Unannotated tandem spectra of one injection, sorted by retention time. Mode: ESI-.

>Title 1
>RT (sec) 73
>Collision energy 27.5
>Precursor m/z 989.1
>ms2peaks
'323.0': 21
'502.8': 7
'587.0': 9
'605.0': 8
'665.1': 39
'707.3': 20
'749.2': 17
'827.0': 100
'911.3': 14
'929.1': 9

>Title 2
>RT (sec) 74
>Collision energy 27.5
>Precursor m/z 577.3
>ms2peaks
'178.9': 29
'221.1': 21
'281.1': 8
'300.0': 9
'341.0': 27
'383.0': 100
'384.0': 12
'397.2': 34
'415.2': 16
'443.0': 11

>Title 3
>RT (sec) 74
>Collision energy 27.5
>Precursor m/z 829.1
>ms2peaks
'341.0': 11
'503.0': 50
'504.1': 23
'604.8': 10
'665.2': 100
'666.1': 50
'749.1': 16
'750.0': 15
'766.9': 16
'768.1': 11

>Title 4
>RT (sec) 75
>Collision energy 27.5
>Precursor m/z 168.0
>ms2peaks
'106.0': 1
'109.1': 1
'118.0': 1
'122.8': 2
'124.0': 100
'147.9': 69
'151.2': 1
'168.0': 2

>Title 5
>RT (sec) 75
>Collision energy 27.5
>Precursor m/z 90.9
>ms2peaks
'59.0': 6
'71.0': 9
'88.9': 6
'91.0': 100

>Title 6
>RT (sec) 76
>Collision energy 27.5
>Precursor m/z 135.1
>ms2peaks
'91.0': 7
'92.0': 6
'134.9': 100

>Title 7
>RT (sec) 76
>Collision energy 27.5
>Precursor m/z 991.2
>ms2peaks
'485.2': 52
'486.2': 46
'606.1': 15
'665.1': 30
'666.1': 42
'750.1': 23
'827.2': 42
'828.1': 100
'870.5': 14
'912.1': 34

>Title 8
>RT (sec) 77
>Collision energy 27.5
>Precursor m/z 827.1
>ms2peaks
'383.1': 16
'485.3': 72
'503.1': 58
'545.4': 35
'587.1': 19
'605.1': 33
'665.0': 100
'749.2': 92
'767.1': 19
'809.1': 37

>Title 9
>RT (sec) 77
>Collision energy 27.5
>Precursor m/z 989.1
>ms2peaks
'485.1': 69
'605.2': 18
'665.0': 71
'707.2': 8
'749.2': 25
'766.9': 9
'827.1': 100
'869.4': 9
'911.1': 25
'929.0': 11

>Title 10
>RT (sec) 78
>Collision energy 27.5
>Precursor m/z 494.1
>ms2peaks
'161.0': 75
'370.2': 7
'413.1': 10
'434.1': 22
'450.2': 4
'455.2': 100
'464.1': 21
'468.1': 4
'476.2': 10
'485.2': 24

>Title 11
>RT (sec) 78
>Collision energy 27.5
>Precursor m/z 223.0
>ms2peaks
'205.0': 31
'206.0': 100

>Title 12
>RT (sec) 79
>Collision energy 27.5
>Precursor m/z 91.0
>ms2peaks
'58.9': 5
'71.0': 10
'88.9': 5
'91.0': 100

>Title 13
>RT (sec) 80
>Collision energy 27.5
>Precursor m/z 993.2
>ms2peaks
'665.1': 24
'666.1': 62
'667.0': 70
'668.0': 76
'752.2': 21
'828.1': 35
'829.2': 79
'830.1': 100
'913.3': 26
'914.1': 50

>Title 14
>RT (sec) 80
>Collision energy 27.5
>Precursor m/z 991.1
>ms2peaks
'503.0': 18
'504.0': 18
'606.0': 17
'665.1': 53
'666.1': 100
'750.1': 28
'827.1': 26
'828.1': 100
'912.1': 44
'930.0': 19

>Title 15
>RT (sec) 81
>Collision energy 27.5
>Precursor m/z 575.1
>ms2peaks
'384.1': 18
'428.1': 13
'487.4': 13
'494.2': 52
'515.2': 100
'530.8': 9
'536.2': 64
'545.1': 32
'557.4': 22
'565.1': 16

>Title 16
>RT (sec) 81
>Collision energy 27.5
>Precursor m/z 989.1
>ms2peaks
'503.0': 21
'545.3': 16
'605.0': 27
'665.1': 86
'707.2': 14
'749.1': 30
'767.1': 19
'827.1': 100
'911.2': 37
'971.0': 16

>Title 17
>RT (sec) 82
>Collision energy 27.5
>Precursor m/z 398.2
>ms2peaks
'162.1': 1
'175.0': 4
'176.0': 1
'218.0': 100
'219.1': 11

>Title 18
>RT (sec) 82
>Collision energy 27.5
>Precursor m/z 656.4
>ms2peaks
'493.8': 5
'536.1': 9
'545.2': 9
'575.3': 75
'596.3': 71
'617.2': 100
'617.8': 15
'626.1': 94
'637.5': 7
'638.7': 5

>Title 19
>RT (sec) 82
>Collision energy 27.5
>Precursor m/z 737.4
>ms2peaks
'575.3': 8
'596.3': 11
'617.2': 11
'626.2': 12
'656.1': 85
'656.9': 6
'658.9': 2
'677.2': 57
'698.2': 100
'707.1': 56

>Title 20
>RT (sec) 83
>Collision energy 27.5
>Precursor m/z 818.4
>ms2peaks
'617.2': 8
'656.2': 25
'677.3': 26
'698.2': 20
'707.3': 11
'737.2': 100
'737.9': 7
'758.3': 60
'779.2': 86
'788.3': 34

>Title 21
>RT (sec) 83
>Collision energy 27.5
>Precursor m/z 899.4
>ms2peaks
'647.2': 10
'698.3': 11
'737.2': 50
'758.3': 36
'779.2': 37
'788.2': 14
'818.3': 100
'839.3': 69
'860.2': 98
'869.2': 55

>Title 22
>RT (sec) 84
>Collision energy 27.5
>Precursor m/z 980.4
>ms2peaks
'728.2': 14
'779.2': 16
'818.3': 64
'839.3': 24
'860.3': 36
'869.3': 16
'899.3': 100
'920.3': 81
'941.2': 60
'950.1': 22

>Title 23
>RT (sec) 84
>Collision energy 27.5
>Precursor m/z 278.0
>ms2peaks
'101.0': 6
'115.9': 14
'158.2': 7
'161.0': 9
'188.0': 100
'200.1': 3
'218.1': 13
'230.1': 50
'242.0': 2
'260.0': 12

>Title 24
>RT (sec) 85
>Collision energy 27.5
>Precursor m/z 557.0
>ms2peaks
'188.0': 13
'200.1': 1
'218.1': 1
'230.2': 4
'278.0': 100

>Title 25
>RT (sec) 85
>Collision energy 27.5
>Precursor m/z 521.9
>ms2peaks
'188.1': 13
'200.1': 1
'212.0': 1
'218.1': 1
'230.1': 3
'278.0': 100

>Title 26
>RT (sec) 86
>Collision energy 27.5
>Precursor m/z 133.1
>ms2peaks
'133.0': 100

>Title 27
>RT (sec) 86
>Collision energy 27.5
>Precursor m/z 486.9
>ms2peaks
'200.0': 4
'243.0': 100

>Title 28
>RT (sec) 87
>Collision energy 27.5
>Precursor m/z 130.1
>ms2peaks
'130.2': 100

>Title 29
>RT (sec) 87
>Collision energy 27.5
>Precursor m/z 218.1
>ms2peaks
'87.9': 100
'146.0': 7

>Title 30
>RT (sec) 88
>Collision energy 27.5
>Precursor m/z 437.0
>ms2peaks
'218.1': 100

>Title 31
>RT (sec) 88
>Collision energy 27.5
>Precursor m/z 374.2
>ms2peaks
'125.0': 100
'126.0': 5
'134.0': 7
'175.9': 6
'188.0': 52
'248.2': 20
'272.8': 4
'287.2': 6
'331.0': 8
'355.1': 7

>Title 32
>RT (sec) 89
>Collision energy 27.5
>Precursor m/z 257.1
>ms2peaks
'124.9': 100

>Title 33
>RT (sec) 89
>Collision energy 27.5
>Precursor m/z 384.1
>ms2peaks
'129.0': 7
'134.9': 100
'136.1': 4
'176.1': 18
'188.0': 28
'188.9': 1
'248.1': 65
'249.1': 4
'254.1': 8
'283.0': 4

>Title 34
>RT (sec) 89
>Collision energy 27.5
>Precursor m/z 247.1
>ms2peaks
'118.0': 100
'127.9': 51

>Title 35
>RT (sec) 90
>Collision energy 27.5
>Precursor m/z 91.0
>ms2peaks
'59.0': 7
'71.0': 11
'89.0': 4
'91.0': 100

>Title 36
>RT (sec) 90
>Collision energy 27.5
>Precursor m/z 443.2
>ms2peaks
'326.1': 90
'327.2': 18
'355.3': 12
'357.2': 22
'381.2': 52
'399.2': 59
'400.4': 26
'401.2': 100
'402.2': 23
'425.1': 29

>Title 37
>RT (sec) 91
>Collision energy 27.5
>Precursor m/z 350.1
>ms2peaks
'128.0': 21
'145.1': 10
'155.0': 16
'197.0': 10
'240.0': 51
'266.1': 8
'272.1': 84
'284.1': 100
'306.2': 33
'332.1': 5

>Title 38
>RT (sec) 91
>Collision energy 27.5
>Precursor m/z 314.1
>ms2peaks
'152.0': 100

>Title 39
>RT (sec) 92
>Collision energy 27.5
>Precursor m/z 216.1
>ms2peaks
'79.9': 13
'80.9': 13
'96.0': 4
'127.1': 1
'136.0': 100
'137.1': 10
'186.1': 1
'197.1': 7
'197.9': 1
'216.0': 9

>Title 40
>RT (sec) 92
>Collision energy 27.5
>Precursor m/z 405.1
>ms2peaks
'225.1': 100
'293.3': 34
'314.1': 41
'333.2': 26
'344.0': 27
'361.0': 50
'362.0': 48
'372.7': 35
'386.2': 46
'387.0': 32

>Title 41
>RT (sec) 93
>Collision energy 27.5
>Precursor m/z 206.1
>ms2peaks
'78.9': 100
'96.9': 6
'160.9': 7
'162.1': 4

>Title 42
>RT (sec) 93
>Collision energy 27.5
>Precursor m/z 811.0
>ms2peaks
'405.1': 100

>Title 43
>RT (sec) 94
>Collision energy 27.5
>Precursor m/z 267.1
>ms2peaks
'135.1': 100
'136.0': 1

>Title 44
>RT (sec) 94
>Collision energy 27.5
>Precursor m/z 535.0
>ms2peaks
'267.2': 100

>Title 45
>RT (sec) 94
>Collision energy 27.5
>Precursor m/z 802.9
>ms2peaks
'267.2': 55
'535.0': 100

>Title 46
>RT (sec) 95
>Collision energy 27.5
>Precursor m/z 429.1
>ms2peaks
'135.0': 100
'136.1': 3

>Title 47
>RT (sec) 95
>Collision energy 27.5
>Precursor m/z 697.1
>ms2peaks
'429.2': 100

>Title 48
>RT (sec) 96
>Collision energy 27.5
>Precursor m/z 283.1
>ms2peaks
'150.2': 12
'151.0': 100
'152.0': 6
'204.1': 3

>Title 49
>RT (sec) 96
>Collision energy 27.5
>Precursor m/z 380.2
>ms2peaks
'146.0': 3
'179.1': 2
'200.1': 3
'263.1': 6
'282.2': 2
'290.3': 3
'308.2': 100
'309.1': 14
'362.1': 20
'363.2': 4

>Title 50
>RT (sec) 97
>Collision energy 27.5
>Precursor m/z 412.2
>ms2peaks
'128.0': 8
'135.1': 30
'283.0': 100
'284.1': 3

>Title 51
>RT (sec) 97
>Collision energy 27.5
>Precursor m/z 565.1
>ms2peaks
'282.1': 100

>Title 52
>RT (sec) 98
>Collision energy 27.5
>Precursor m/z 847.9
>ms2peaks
'282.1': 39
'562.9': 1
'565.1': 100

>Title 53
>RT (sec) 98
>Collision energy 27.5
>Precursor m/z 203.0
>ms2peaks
'96.9': 5
'121.1': 4
'122.9': 44
'124.0': 4
'159.1': 5
'160.0': 2
'173.0': 100
'174.0': 5
'185.1': 4
'203.1': 6

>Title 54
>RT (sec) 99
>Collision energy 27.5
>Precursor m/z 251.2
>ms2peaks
'121.0': 2
'135.0': 100
'136.0': 9
'161.0': 5
'233.2': 3

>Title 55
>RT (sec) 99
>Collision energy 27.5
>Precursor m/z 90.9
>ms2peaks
'59.0': 6
'70.9': 8
'88.9': 3
'90.9': 100

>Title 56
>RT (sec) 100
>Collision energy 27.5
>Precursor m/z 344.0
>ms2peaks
'151.1': 2
'190.1': 32
'234.0': 8
'245.1': 2
'258.0': 3
'282.2': 20
'285.2': 7
'300.1': 100
'302.2': 9
'326.0': 9

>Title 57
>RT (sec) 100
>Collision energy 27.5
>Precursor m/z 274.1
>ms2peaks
'173.0': 12
'230.1': 100
'256.2': 1

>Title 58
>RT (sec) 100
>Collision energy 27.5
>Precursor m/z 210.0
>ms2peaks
'192.0': 100

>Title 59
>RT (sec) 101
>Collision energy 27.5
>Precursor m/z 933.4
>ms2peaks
'743.4': 6
'744.3': 3
'761.4': 3
'841.4': 3
'842.4': 1
'897.4': 5
'898.5': 3
'915.4': 100
'916.4': 41

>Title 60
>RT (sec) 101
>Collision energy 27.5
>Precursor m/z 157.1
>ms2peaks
'113.0': 3
'115.1': 100
'139.1': 1
'157.1': 50

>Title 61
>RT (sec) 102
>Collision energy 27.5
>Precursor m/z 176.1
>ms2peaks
'113.0': 1
'115.1': 1
'131.0': 1
'147.2': 1
'148.0': 7
'148.9': 1
'156.9': 3
'159.0': 1
'176.0': 100

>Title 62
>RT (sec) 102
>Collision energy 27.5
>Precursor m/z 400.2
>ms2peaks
'194.1': 100
'195.1': 7
'238.1': 26
'239.1': 3
'356.1': 59
'357.2': 7
'381.1': 2
'382.1': 4
'383.0': 2

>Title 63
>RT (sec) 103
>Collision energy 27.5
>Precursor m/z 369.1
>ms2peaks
'181.0': 13
'198.9': 61
'202.0': 64
'243.0': 67
'249.1': 16
'261.0': 43
'271.1': 20
'279.0': 20
'296.1': 13
'352.0': 100

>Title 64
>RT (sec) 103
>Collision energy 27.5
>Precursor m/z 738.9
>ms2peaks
'243.1': 1
'260.9': 2
'352.0': 4
'368.6': 10
'369.2': 100
'370.3': 1
'619.4': 1
'628.5': 8
'641.3': 1
'695.1': 1

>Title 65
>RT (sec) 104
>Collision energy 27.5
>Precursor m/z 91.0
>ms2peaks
'58.9': 7
'71.0': 10
'88.9': 3
'90.9': 100

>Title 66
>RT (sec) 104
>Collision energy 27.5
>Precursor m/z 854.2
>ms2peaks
'254.1': 2
'272.0': 11
'372.0': 20
'501.2': 58
'502.1': 5
'581.2': 16
'725.1': 100
'726.3': 8
'836.1': 16
'837.2': 3

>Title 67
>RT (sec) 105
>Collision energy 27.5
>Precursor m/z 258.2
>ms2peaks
'99.9': 14
'124.9': 17
'139.2': 8
'167.0': 11
'196.0': 30
'197.1': 4
'201.2': 5
'214.0': 11
'240.1': 100
'241.1': 13

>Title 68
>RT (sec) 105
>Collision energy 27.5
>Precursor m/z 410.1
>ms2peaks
'229.2': 4
'272.9': 5
'290.0': 100
'319.0': 2
'333.1': 2
'349.1': 6
'375.1': 3
'391.2': 1
'392.4': 30
'393.2': 69

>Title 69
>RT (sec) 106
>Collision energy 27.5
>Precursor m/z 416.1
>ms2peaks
'125.0': 100
'125.9': 4
'158.0': 6
'176.1': 9
'218.0': 5
'230.0': 35
'290.2': 27
'373.1': 28
'374.1': 25
'399.2': 8

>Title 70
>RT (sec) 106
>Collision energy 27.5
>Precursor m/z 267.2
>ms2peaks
'194.0': 8
'205.9': 69
'207.0': 6
'222.0': 2
'223.1': 16
'224.1': 2
'250.0': 100
'251.0': 11

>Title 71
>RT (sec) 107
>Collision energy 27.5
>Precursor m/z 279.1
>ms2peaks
'134.1': 2
'144.0': 4
'160.0': 100
'235.0': 7
'261.1': 7

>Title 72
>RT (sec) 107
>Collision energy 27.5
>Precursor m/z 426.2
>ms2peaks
'134.9': 100
'136.0': 7
'158.1': 19
'176.0': 7
'218.0': 7
'229.9': 25
'290.0': 62
'291.1': 9
'347.3': 6
'384.1': 17

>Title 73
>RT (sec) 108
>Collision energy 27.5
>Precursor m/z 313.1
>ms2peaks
'159.9': 1
'184.1': 1
'231.1': 32
'232.1': 7
'233.0': 100
'234.2': 14
'249.0': 2
'268.1': 2
'270.2': 2

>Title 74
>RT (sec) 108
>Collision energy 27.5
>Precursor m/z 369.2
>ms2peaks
'169.0': 8
'181.1': 13
'199.2': 38
'202.0': 33
'242.9': 31
'249.1': 13
'261.0': 24
'271.1': 10
'279.1': 11
'352.1': 100

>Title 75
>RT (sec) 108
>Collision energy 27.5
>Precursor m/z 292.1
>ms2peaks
'101.0': 4
'130.0': 12
'161.1': 6
'172.0': 5
'202.1': 100
'214.1': 2
'232.0': 10
'244.0': 43
'274.0': 9

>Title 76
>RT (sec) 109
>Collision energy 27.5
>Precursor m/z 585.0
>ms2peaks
'202.0': 16
'214.1': 2
'226.2': 2
'232.1': 2
'244.2': 7
'292.0': 100

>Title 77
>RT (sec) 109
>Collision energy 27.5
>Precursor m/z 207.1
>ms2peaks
'109.0': 1
'190.0': 100

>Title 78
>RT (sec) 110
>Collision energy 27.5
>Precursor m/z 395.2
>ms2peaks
'134.9': 6
'233.0': 2
'241.0': 2
'315.1': 100
'316.1': 16

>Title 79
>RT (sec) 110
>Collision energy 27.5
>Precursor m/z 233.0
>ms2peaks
'80.9': 4
'96.9': 3
'123.1': 1
'153.0': 100
'154.0': 7

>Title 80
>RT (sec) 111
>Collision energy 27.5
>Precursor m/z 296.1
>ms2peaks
'132.9': 8
'150.0': 100
'151.1': 8
'164.0': 9
'191.0': 4
'206.0': 12
'207.1': 1
'215.9': 1
'264.0': 6
'278.1': 5

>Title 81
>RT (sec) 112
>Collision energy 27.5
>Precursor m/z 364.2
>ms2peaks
'146.0': 1
'147.0': 1
'217.1': 2
'277.1': 100
'278.1': 7

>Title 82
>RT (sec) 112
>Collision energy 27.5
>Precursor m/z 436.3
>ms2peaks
'274.2': 10
'302.1': 5
'316.1': 6
'346.1': 100
'347.1': 15
'376.2': 12
'400.2': 4
'417.1': 3
'418.2': 10
'419.3': 3

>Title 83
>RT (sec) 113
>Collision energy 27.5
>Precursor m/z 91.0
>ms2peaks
'58.9': 5
'71.0': 9
'89.0': 3
'91.0': 100

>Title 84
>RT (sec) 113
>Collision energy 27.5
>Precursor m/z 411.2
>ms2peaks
'127.9': 100
'129.0': 2
'133.9': 70
'135.0': 2
'280.8': 3
'282.0': 18
'366.1': 1
'368.0': 1
'393.0': 1
'394.2': 1

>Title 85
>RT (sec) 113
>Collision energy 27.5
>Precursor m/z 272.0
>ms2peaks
'192.0': 100
'193.1': 9

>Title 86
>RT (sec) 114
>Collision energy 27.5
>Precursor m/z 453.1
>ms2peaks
'187.1': 3
'195.1': 1
'213.1': 3
'221.1': 9
'231.0': 100
'232.1': 5
'337.2': 10
'343.2': 5
'434.0': 3
'435.1': 10

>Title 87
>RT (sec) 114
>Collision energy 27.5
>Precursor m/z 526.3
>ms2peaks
'308.1': 9
'309.3': 2
'362.2': 1
'379.1': 5
'439.1': 100
'440.2': 20
'508.1': 2

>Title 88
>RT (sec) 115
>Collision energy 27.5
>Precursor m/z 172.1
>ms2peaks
'72.9': 2
'154.1': 100
'172.1': 13

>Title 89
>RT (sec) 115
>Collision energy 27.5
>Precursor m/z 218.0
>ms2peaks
'174.0': 100
'175.1': 2

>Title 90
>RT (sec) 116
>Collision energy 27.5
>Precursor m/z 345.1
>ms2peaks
'171.0': 8
'172.1': 100
'300.1': 1

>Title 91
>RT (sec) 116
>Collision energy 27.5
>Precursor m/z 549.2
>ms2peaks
'190.1': 28
'192.1': 11
'196.0': 19
'310.1': 22
'343.1': 13
'352.0': 59
'353.2': 11
'354.1': 56
'358.1': 79
'387.1': 100

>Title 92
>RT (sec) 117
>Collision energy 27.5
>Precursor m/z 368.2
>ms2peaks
'154.0': 13
'172.0': 100
'173.1': 9
'259.1': 59
'271.3': 20
'287.1': 67
'288.1': 15
'324.4': 9
'350.3': 9
'351.1': 13

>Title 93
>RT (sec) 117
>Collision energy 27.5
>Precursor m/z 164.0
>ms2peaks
'72.0': 2
'147.0': 100
'164.0': 64

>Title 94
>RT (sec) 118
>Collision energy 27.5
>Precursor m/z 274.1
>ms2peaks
'192.1': 10
'194.1': 100
'195.1': 9

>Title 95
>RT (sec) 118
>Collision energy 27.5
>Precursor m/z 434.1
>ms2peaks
'150.2': 1
'192.0': 30
'193.1': 3
'241.1': 100
'242.0': 6
'272.1': 1
'335.2': 1
'354.1': 70
'355.2': 12
'416.1': 1

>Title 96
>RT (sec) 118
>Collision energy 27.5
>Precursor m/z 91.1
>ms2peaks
'59.1': 6
'70.9': 8
'89.0': 5
'90.9': 100

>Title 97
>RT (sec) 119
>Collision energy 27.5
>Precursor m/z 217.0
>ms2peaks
'79.9': 7
'80.9': 18
'96.9': 4
'136.9': 100
'138.1': 8
'217.1': 8

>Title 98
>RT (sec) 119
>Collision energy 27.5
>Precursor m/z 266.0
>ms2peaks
'133.9': 100
'222.0': 2

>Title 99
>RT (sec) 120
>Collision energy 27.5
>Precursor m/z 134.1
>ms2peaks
'100.9': 1
'114.9': 1
'134.0': 100

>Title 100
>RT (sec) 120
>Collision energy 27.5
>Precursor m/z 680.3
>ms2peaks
'194.0': 10
'221.1': 18
'281.0': 5
'323.1': 5
'341.0': 8
'383.1': 30
'407.1': 19
'485.2': 100
'486.2': 20
'663.1': 6

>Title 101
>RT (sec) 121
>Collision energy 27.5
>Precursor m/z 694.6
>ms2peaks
'499.2': 14
'561.1': 15
'583.1': 96
'583.9': 16
'663.3': 23
'664.1': 21
'670.5': 21
'676.6': 42
'685.3': 100
'686.0': 42

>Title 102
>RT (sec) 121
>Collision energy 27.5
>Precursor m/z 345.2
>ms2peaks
'206.1': 1
'263.1': 19
'265.1': 100
'266.1': 14

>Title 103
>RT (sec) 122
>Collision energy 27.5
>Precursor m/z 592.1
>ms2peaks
'176.0': 3
'192.0': 3
'193.0': 14
'237.0': 90
'239.1': 9
'354.1': 12
'533.2': 100
'573.3': 22
'574.3': 10
'575.3': 3

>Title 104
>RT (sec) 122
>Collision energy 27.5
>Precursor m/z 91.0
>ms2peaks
'58.9': 8
'71.0': 11
'88.9': 4
'90.9': 100

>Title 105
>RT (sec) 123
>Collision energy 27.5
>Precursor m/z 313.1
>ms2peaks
'96.0': 1
'231.0': 3
'233.0': 100
'234.0': 12
'268.0': 3
'270.2': 2

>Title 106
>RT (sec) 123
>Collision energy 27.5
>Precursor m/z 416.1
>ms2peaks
'223.0': 16
'292.2': 100
'336.1': 53
'354.1': 9
'355.2': 7
'371.6': 5
'372.2': 15
'381.1': 7
'398.1': 25
'399.1': 50

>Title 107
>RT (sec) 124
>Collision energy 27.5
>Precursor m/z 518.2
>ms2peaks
'194.1': 100
'323.1': 2

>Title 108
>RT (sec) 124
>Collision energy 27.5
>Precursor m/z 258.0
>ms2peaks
'79.9': 2
'81.0': 7
'131.0': 1
'178.0': 100
'179.0': 10
'194.1': 1

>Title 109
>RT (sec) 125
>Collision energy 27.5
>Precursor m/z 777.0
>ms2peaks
'258.0': 100
'518.2': 10
'519.2': 2
'540.2': 3
'541.3': 1

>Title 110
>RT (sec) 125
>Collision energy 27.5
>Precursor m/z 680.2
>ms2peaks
'194.1': 14
'221.0': 22
'338.0': 10
'383.1': 23
'407.1': 42
'408.2': 6
'409.2': 5
'425.2': 5
'485.1': 100
'486.2': 17

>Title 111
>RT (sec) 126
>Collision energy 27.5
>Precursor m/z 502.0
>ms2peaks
'143.0': 1
'160.9': 2
'167.0': 1
'179.0': 15
'263.1': 2
'323.1': 100
'327.9': 1
'456.8': 1
'483.9': 1

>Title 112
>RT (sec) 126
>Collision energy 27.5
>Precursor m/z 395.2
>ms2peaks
'233.0': 100

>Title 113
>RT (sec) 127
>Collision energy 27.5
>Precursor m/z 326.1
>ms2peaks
'101.0': 2
'160.9': 3
'164.0': 16
'206.0': 2
'236.0': 100
'248.1': 1
'266.0': 5
'278.0': 48
'308.0': 4

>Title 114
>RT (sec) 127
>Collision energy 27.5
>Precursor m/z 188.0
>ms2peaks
'144.0': 100

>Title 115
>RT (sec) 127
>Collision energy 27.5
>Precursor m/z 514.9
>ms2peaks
'144.0': 2
'164.0': 6
'187.9': 100
'236.1': 11
'278.2': 5
'326.1': 73

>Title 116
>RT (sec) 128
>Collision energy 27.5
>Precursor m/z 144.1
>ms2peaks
'98.9': 1
'124.9': 1
'143.9': 100

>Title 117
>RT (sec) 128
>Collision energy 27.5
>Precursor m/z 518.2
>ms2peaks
'194.0': 100
'195.1': 3
'245.1': 1
'323.1': 23
'324.0': 1

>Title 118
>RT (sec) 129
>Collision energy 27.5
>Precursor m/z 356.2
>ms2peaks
'194.2': 100

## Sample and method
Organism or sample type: Rattus norvegicus
Mass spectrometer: Thermo Q Exactive Orbitrap
Preparation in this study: Brain hemisphere flash frozen in liquid nitrogen; reversed phase ACE Excel 2 C18-PFP column (100 x 2.1 mm, 2 um); Thermo Q Exactive Orbitrap, positive and negative modes.
Method: negative mode, reversed phase C18-PFP
Material: brain tissue
Sample: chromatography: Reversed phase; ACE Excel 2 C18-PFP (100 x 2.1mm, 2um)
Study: Cocaine administration and withdrawal
Accession: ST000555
